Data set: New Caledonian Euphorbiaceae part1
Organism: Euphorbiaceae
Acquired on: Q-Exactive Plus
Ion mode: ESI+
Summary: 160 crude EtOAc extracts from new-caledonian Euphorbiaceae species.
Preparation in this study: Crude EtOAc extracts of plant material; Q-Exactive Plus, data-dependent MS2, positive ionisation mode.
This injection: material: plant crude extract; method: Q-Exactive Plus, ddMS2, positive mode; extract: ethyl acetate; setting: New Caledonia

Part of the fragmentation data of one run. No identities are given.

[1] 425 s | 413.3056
(69.0705,257)
(81.0703,379)
(95.0859,532)
(107.0859,236)
(109.1014,262)
(119.0857,174)
(121.1012,283)
(123.1170,226)
(133.1013,168)
(137.1322,192)
(145.1011,174)
(163.1115,311)
(239.1428,179)
(257.1532,912)
(367.2999,364)
(377.2832,260)
(395.2941,999)
(413.3047,639)

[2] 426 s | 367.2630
(69.0704,75)
(81.0702,90)
(86.0604,65)
(95.0494,63)
(95.0858,158)
(107.0856,80)
(109.1012,72)
(119.0855,69)
(121.1012,70)
(123.1167,148)
(157.1009,65)
(173.1321,71)
(189.0051,84)
(306.2786,109)
(321.2568,121)
(331.2411,70)
(349.2521,220)
(367.2625,999)

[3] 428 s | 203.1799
(55.0550,58)
(67.0550,65)
(69.0706,114)
(81.0705,236)
(91.0548,66)
(93.0704,92)
(95.0861,562)
(105.0704,346)
(107.0860,303)
(109.1016,416)
(119.0860,469)
(121.1016,213)
(123.1171,77)
(133.1015,621)
(147.1171,701)
(161.1328,357)
(175.1487,100)
(203.1799,999)

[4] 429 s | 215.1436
(64.0510,84)
(69.0707,93)
(131.0859,325)
(141.0702,129)
(145.0651,872)
(145.1014,282)
(146.0728,136)
(147.0808,87)
(155.0858,423)
(159.0807,562)
(159.1170,235)
(169.1016,84)
(173.0965,102)
(182.1095,95)
(187.1484,253)
(197.1328,175)
(200.1198,87)
(215.1435,999)

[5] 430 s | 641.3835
(81.0706,36)
(89.0602,29)
(95.0861,27)
(271.1312,37)
(272.1387,24)
(373.1757,49)
(402.1805,27)
(403.1907,118)
(419.1834,999)
(420.1865,130)
(421.2058,46)
(447.3246,54)
(475.3232,22)
(493.3295,154)
(494.3328,24)
(641.3818,491)

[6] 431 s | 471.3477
(69.0705,94)
(81.0705,110)
(95.0861,181)
(107.0860,100)
(109.1017,145)
(121.1016,131)
(123.1170,94)
(133.1015,98)
(135.1170,123)
(366.2922,99)
(367.3004,89)
(383.3315,729)
(384.3354,94)
(407.3314,85)
(425.3425,348)
(435.3273,151)
(453.3371,999)
(454.3408,219)

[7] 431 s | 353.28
(69.0705,419)
(81.0705,422)
(95.0860,631)
(107.0859,347)
(109.1016,573)
(123.1170,337)
(133.1014,465)
(159.1170,526)
(163.1484,395)
(171.1168,322)
(185.1327,370)
(187.1480,355)
(191.0013,318)
(197.1325,357)
(215.1434,360)
(297.2220,334)
(335.2736,552)
(353.2844,999)

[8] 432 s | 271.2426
(81.0705,418)
(95.0861,541)
(107.0860,348)
(109.1016,500)
(119.0859,247)
(121.1016,361)
(123.1171,274)
(133.1015,248)
(135.1171,284)
(147.1170,333)
(149.1327,400)
(159.1170,255)
(161.1327,456)
(163.1483,286)
(175.1484,347)
(201.1640,326)
(215.1798,325)
(271.2423,999)

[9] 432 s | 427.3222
(55.0551,66)
(57.0707,195)
(69.0706,999)
(81.0705,113)
(83.0862,240)
(93.0705,83)
(95.0860,168)
(107.0861,134)
(109.1016,131)
(119.0859,65)
(121.1016,102)
(123.1172,72)
(133.1010,72)
(135.1171,124)
(145.1010,90)
(147.1168,75)
(185.1329,62)
(381.3150,122)

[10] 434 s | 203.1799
(55.0548,57)
(67.0549,96)
(69.0704,116)
(81.0704,328)
(84.9601,57)
(93.0703,138)
(95.0859,569)
(105.0701,370)
(107.0858,361)
(109.1014,494)
(119.0857,420)
(121.1013,188)
(123.1169,169)
(133.1012,492)
(147.1168,748)
(161.1324,258)
(175.1480,133)
(203.1795,999)

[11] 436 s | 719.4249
(63.9688,13)
(63.9726,21)
(94.0270,11)
(163.0479,16)
(301.1790,10)
(370.1993,75)
(371.2052,8)
(441.2363,197)
(442.2398,22)
(719.4244,999)

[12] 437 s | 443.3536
(69.0704,422)
(81.0702,630)
(93.0702,360)
(95.0857,999)
(107.0856,858)
(109.1012,807)
(119.0855,717)
(121.1011,971)
(123.1168,440)
(133.1010,900)
(135.1165,794)
(147.1166,772)
(159.1163,459)
(173.1318,375)
(175.1479,501)
(187.1479,900)
(189.1637,830)
(201.1634,412)

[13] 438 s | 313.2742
(55.0551,134)
(57.0344,295)
(57.0708,999)
(67.0551,163)
(69.0707,189)
(71.0863,750)
(81.0706,265)
(83.0862,214)
(85.1019,480)
(89.0605,63)
(90.0553,27)
(95.0862,375)
(97.1018,95)
(103.0758,52)
(109.1017,191)
(123.1174,66)
(313.2756,106)

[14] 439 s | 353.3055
(55.0550,370)
(57.0707,743)
(67.0550,604)
(69.0706,749)
(71.0862,540)
(81.0705,919)
(83.0861,700)
(85.1018,271)
(93.0704,345)
(95.0861,999)
(97.0653,235)
(97.1017,497)
(107.0860,366)
(109.1016,525)
(121.1016,482)
(123.1171,205)
(135.1170,462)
(149.1326,237)

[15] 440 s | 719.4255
(81.0708,6)
(94.0271,20)
(95.0865,14)
(107.0860,6)
(121.1022,6)
(123.1173,6)
(163.0485,7)
(370.1998,65)
(371.2050,5)
(441.2373,191)
(442.2428,15)
(719.4257,999)

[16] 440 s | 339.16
(132.9957,169)
(155.0164,169)
(159.0115,173)
(167.0162,150)
(169.0320,194)
(171.0115,203)
(172.9907,340)
(173.0271,183)
(174.9906,153)
(176.9858,609)
(183.0477,149)
(185.0258,158)
(187.0064,467)
(189.0058,188)
(191.0013,999)
(201.0219,201)
(205.0168,214)
(227.0371,217)

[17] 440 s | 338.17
(131.0005,202)
(143.0005,192)
(153.0213,140)
(157.0162,253)
(165.0211,172)
(167.0368,174)
(169.0163,274)
(170.9955,387)
(171.0319,159)
(174.9904,640)
(176.9855,150)
(183.0321,162)
(185.0113,420)
(189.0060,999)
(191.0012,278)
(199.0267,185)
(203.0214,238)
(225.0424,175)

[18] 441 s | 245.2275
(67.0551,280)
(81.0708,498)
(93.0707,386)
(95.0863,657)
(105.0706,413)
(107.0863,356)
(109.1019,356)
(119.0862,546)
(121.1019,526)
(133.1018,779)
(135.1174,328)
(147.1174,661)
(149.1332,318)
(161.1331,609)
(163.1489,347)
(175.1489,499)
(189.1645,317)
(245.2275,999)

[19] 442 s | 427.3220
(69.0706,184)
(81.0705,162)
(95.0860,272)
(107.0861,200)
(109.1017,227)
(119.0860,119)
(121.1014,170)
(123.1171,120)
(135.1170,156)
(189.1638,119)
(243.1750,177)
(325.2528,138)
(339.2692,192)
(340.2766,447)
(381.3159,999)
(382.3192,163)
(409.3103,379)
(427.3219,410)

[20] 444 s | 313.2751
(55.0552,99)
(57.0345,281)
(57.0708,999)
(58.0742,26)
(67.0552,136)
(69.0708,175)
(71.0864,700)
(81.0707,220)
(83.0864,189)
(85.1020,450)
(89.0606,54)
(95.0863,385)
(97.1020,101)
(103.0761,54)
(107.0864,25)
(109.1019,164)
(123.1176,63)
(313.2760,126)

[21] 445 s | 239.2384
(55.0551,161)
(57.0708,999)
(58.0742,25)
(63.9247,60)
(67.0551,315)
(69.0708,207)
(71.0864,609)
(81.0707,404)
(83.0863,229)
(85.1020,260)
(89.0604,44)
(91.0550,43)
(95.0863,624)
(97.1019,99)
(109.1018,222)
(123.1174,35)
(169.1023,35)
(183.1172,35)

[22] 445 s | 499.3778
(69.0707,185)
(81.0707,200)
(95.0863,290)
(105.0705,182)
(119.0862,247)
(121.1018,216)
(131.0860,281)
(133.1021,236)
(135.1176,191)
(145.1019,183)
(155.0863,187)
(159.0812,242)
(159.1181,191)
(187.1488,247)
(215.1442,261)
(399.2881,974)
(467.3512,999)
(499.3793,480)

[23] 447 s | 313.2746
(55.0550,106)
(57.0344,310)
(57.0707,999)
(67.0550,157)
(69.0706,180)
(71.0863,720)
(81.0706,260)
(83.0862,238)
(85.1018,434)
(89.0602,42)
(90.0556,68)
(95.0861,430)
(97.1018,108)
(103.0758,75)
(107.0858,49)
(109.1017,197)
(123.1173,75)
(313.2758,101)

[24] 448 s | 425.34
(69.0705,201)
(81.0705,235)
(95.0860,461)
(107.0859,243)
(109.1016,375)
(119.0858,205)
(121.1015,249)
(123.1170,195)
(133.1014,226)
(135.1170,273)
(147.1168,194)
(149.1326,216)
(161.1326,159)
(189.1637,148)
(191.1796,173)
(203.1797,160)
(205.1589,999)
(425.3461,154)

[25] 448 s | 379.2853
(55.0551,143)
(67.0550,774)
(69.0707,290)
(79.0550,199)
(81.0706,999)
(83.0862,193)
(91.0548,104)
(93.0705,271)
(95.0861,917)
(97.1018,101)
(105.0704,102)
(107.0860,189)
(109.1017,439)
(119.0859,107)
(121.1016,188)
(123.1172,209)
(133.1015,130)
(147.1172,94)

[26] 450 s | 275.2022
(69.0708,25)
(95.0864,35)
(107.0864,43)
(109.1021,30)
(119.0864,60)
(121.1021,54)
(123.1174,26)
(133.1019,34)
(145.1019,21)
(159.1176,111)
(161.1336,24)
(173.1334,83)
(187.1491,169)
(205.1229,22)
(229.1963,999)
(230.1998,79)
(275.2022,68)

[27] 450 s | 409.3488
(81.0707,433)
(95.0863,946)
(107.0863,586)
(109.1019,662)
(119.0862,359)
(121.1019,575)
(133.1017,378)
(135.0811,458)
(135.1174,333)
(147.1174,406)
(149.1330,477)
(163.1487,496)
(175.1489,399)
(177.1643,374)
(187.1489,324)
(189.1644,372)
(203.1804,999)
(205.1596,324)

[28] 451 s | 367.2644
(81.0706,63)
(95.0861,119)
(107.0862,51)
(109.1016,60)
(123.1172,132)
(135.1173,44)
(157.1015,47)
(173.1328,58)
(197.1333,54)
(211.1486,48)
(265.1957,46)
(293.1912,57)
(311.2011,60)
(321.2583,115)
(331.2432,75)
(339.2693,46)
(349.2534,222)
(367.2639,999)

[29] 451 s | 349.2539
(81.0706,293)
(95.0498,278)
(95.0861,999)
(109.1017,338)
(119.0860,309)
(169.1017,244)
(173.1328,243)
(183.1173,316)
(195.1171,364)
(209.1331,248)
(223.1488,242)
(235.1487,347)
(237.1640,271)
(251.1797,277)
(261.1646,294)
(275.1800,494)
(331.2431,427)
(349.2533,708)

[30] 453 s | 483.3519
(107.0868,116)
(109.1024,119)
(119.0868,135)
(121.1025,132)
(125.0609,126)
(133.1023,191)
(161.0974,171)
(161.1336,115)
(175.1133,272)
(175.1494,107)
(215.1449,347)
(229.1607,999)
(231.1763,140)
(233.1556,393)
(243.1765,172)
(247.1712,276)
(465.3409,148)
(483.3507,100)
